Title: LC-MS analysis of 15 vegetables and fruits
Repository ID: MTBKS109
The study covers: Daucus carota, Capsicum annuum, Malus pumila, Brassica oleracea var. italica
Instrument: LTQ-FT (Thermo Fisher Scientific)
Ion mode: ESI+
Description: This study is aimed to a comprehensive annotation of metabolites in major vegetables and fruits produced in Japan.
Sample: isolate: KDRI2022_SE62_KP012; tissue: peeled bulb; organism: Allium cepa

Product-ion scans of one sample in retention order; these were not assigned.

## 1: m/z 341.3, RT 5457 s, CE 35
strong (>30%): 325.2
medium (5-30%): 307.2

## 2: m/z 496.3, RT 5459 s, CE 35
strong (>30%): 478.4 184.0

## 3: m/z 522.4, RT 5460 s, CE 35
strong (>30%): 184.0 504.3

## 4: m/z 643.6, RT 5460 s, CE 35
strong (>30%): 335.4
medium (5-30%): 468.5 606.1 336.5 625.0 608.2 333.3 434.3 527.2 263.1 327.1 537.6 594.6 539.4 593.8 221.0 607.5 311.0 331.1 544.4 606.7 371.1 562.6 569.3 203.4 553.6 391.4 337.5 525.8 309.1 545.5 523.4 401.4 509.6 597.2 431.3

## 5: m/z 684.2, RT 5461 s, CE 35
strong (>30%): 429.0 341.1
medium (5-30%): 355.1 666.6 325.1
weak (<5%): 358.5

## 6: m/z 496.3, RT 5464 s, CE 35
strong (>30%): 478.3 184.0

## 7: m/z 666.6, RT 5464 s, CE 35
strong (>30%): 648.5 610.3 595.5 650.2 649.4 621.4 450.6 539.4 537.0
medium (5-30%): 620.6 592.3 507.2 607.3 609.4 538.1 632.4 578.7 458.1 271.0 346.2 517.9 244.9 482.8 414.3 398.3 444.4 387.2 568.3 554.2 308.2 630.5 602.3 404.0 642.9 518.7 279.3

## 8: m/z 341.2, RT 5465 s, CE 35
strong (>30%): 323.2
medium (5-30%): 173.0
weak (<5%): 187.1 247.2 305.3

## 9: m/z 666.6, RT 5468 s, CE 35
strong (>30%): 610.3 648.4 649.5 578.4 631.3 303.5 404.3 436.4 622.4
medium (5-30%): 469.1 530.8 383.3 625.7 643.8 248.2 504.6 252.2 576.3 205.2 609.3 337.4 335.1 324.3 498.4 455.3 637.7 322.4 343.9 380.4 534.4 464.4 589.8 353.9 581.6 592.7 639.2

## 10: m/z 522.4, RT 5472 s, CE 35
strong (>30%): 184.0 505.3
medium (5-30%): 185.0

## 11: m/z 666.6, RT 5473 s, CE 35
strong (>30%): 610.1 648.6 554.2 541.0 419.1 464.0 291.4 560.1
medium (5-30%): 617.2 298.1 368.3 632.4 636.4 384.9 429.4 625.2 581.6 523.2 407.4 503.2 567.0 432.7 325.0 250.8 570.1 489.0 536.9 579.6 565.1 336.6 635.2 203.0 402.2 295.1 309.1 536.1

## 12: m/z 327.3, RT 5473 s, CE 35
strong (>30%): 310.2
medium (5-30%): 282.2
weak (<5%): 214.2 250.2

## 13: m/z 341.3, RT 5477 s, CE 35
strong (>30%): 323.2
medium (5-30%): 173.0 247.2
weak (<5%): 295.2 121.0

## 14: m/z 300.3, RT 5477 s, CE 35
strong (>30%): 282.3
weak (<5%): 254.0

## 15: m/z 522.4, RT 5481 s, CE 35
strong (>30%): 184.0 504.4

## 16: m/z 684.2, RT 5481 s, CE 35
strong (>30%): 429.0 341.0
medium (5-30%): 355.1 665.4 325.1 281.1 358.8 251.1
weak (<5%): 267.1 666.4

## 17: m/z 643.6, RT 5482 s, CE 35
strong (>30%): 335.3 336.4
medium (5-30%): 625.4 593.9 607.3 439.5 598.5 330.9 295.2 643.4 441.1 406.2 388.4 333.2 584.3 494.5 265.0 337.3 421.1 399.3 231.1 594.8 341.4 210.8 543.4 226.0 626.0 462.2 562.1 297.6 313.6 589.7 553.8 578.9 250.6 566.3

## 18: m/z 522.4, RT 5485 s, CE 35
strong (>30%): 184.0 504.4

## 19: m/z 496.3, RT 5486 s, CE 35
strong (>30%): 478.3 184.0

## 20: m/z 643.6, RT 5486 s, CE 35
strong (>30%): 335.5 625.5 409.2 627.4 626.5
medium (5-30%): 608.2 611.4 253.3 589.2 607.4 283.0 601.9 308.3 586.4 372.2 449.8 400.3 498.5 336.5 327.2 295.9 594.1 568.9 520.0 606.4 531.4 581.4 367.2 437.5 306.3 597.5 643.7 347.2 490.1 460.0 508.5

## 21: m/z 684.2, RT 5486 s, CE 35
strong (>30%): 428.9 341.0
medium (5-30%): 355.0 665.9 325.0 266.9
weak (<5%): 358.6

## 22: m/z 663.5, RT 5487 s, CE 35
strong (>30%): 607.4 551.3
medium (5-30%): 495.3 606.7

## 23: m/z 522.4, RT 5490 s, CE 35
strong (>30%): 184.0 504.3

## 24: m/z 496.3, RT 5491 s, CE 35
strong (>30%): 478.4 184.0

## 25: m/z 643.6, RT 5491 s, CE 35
strong (>30%): 336.6 335.3 625.1 583.1 370.8 544.7 596.8
medium (5-30%): 626.0 507.1 441.1 579.9 340.3 607.5 438.4 556.7 527.4 407.5 533.8 275.3 322.4 511.5 399.4 613.5 628.4 359.4 561.0 298.1 277.2 445.7 330.9 452.4 287.2 519.2 621.5 227.2 565.5

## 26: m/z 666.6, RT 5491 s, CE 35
strong (>30%): 649.4 429.2 626.1
medium (5-30%): 591.3 491.5 362.4 631.3 628.9 293.4 521.3 354.9 577.6 612.7 296.9 336.9 617.9 451.2 524.5 469.4 613.8 611.5 519.2 447.3 340.6 551.2 311.4 507.3 256.2 477.7 529.7 291.3 387.0 599.2 547.5 537.4 379.4

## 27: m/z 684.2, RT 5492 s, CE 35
strong (>30%): 429.0 341.1
medium (5-30%): 355.1 325.1 445.2
weak (<5%): 266.9

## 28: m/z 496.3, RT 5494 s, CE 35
strong (>30%): 478.4 184.0

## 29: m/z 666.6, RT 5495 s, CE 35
strong (>30%): 648.2 609.2 610.5 527.3 523.9 365.3
medium (5-30%): 554.4 634.4 412.3 561.3 351.2 576.2 629.6 313.3 284.3 222.9 492.4 606.6 598.7 431.4 414.5 502.7 570.8 209.4 311.4 552.1 380.9 553.1 325.4 252.1 549.3 429.2 467.4 416.0 529.8 472.7

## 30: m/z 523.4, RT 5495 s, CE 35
strong (>30%): 184.1 505.4
medium (5-30%): 185.0

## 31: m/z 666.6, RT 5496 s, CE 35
strong (>30%): 649.2 626.3 284.9
medium (5-30%): 650.1 477.2 263.2 355.1 363.4 538.6 244.0 586.4 590.2 429.1 323.0 482.2 609.7 457.7 265.2 536.0 391.3 389.6 639.7 339.3 465.3 383.4 395.2 610.4 603.8 240.3 543.8 509.0 460.9 451.5 346.3 605.0 618.3

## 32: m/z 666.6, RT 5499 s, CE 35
strong (>30%): 649.0 610.1
medium (5-30%): 489.8 317.2 554.2 617.2 601.7 581.7 571.5 605.9 239.1 592.9 556.4 656.8 576.0 365.1 478.2 416.5 609.3 387.2 630.0 255.4 599.4 586.3 558.5 385.8 604.3 536.4 381.2 548.9 249.2 562.9 235.2 634.0 649.8 520.3

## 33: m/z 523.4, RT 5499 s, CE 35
strong (>30%): 505.4 184.0 185.1

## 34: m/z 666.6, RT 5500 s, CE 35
strong (>30%): 649.3 621.3
medium (5-30%): 609.2 509.8 429.0 533.6 343.3 631.4 313.0 321.7 650.4 535.4 341.0 371.1 324.9 445.0 327.3 323.0 633.0 530.7 469.9 426.9 481.4 457.5 381.3 365.3 443.4 505.5 345.3 213.1 529.4 432.7 617.4 596.4 355.2 504.6

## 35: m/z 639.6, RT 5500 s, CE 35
strong (>30%): 621.4 389.4
medium (5-30%): 406.7 371.5 387.4 611.4 509.1 388.7 579.4 561.2 622.2 590.6 405.6 551.1 363.5 309.3
weak (<5%): 205.0 236.7 581.3 218.7

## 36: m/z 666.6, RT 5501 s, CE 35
strong (>30%): 648.3 610.2 635.0 649.3 420.6
medium (5-30%): 504.1 630.0 607.7 585.6 520.8 623.5 354.2 405.1 360.0 287.8 404.2 620.3 631.4 280.0 462.3 592.6 438.6 563.2 244.2 306.4 327.2 633.9 363.3 588.2 329.0 303.2 252.1 650.4 553.6 554.4 273.1

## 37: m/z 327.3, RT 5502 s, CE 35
strong (>30%): 310.2
medium (5-30%): 250.2 282.3
weak (<5%): 228.1 214.1

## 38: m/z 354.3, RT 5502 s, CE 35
strong (>30%): 313.1 331.0
medium (5-30%): 336.2 295.2
weak (<5%): 337.3

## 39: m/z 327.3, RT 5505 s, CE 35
strong (>30%): 310.2
medium (5-30%): 282.3 250.3 214.0
weak (<5%): 228.1

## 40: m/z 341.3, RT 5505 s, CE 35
strong (>30%): 323.2
medium (5-30%): 305.2
weak (<5%): 247.1 187.0 173.0 313.2
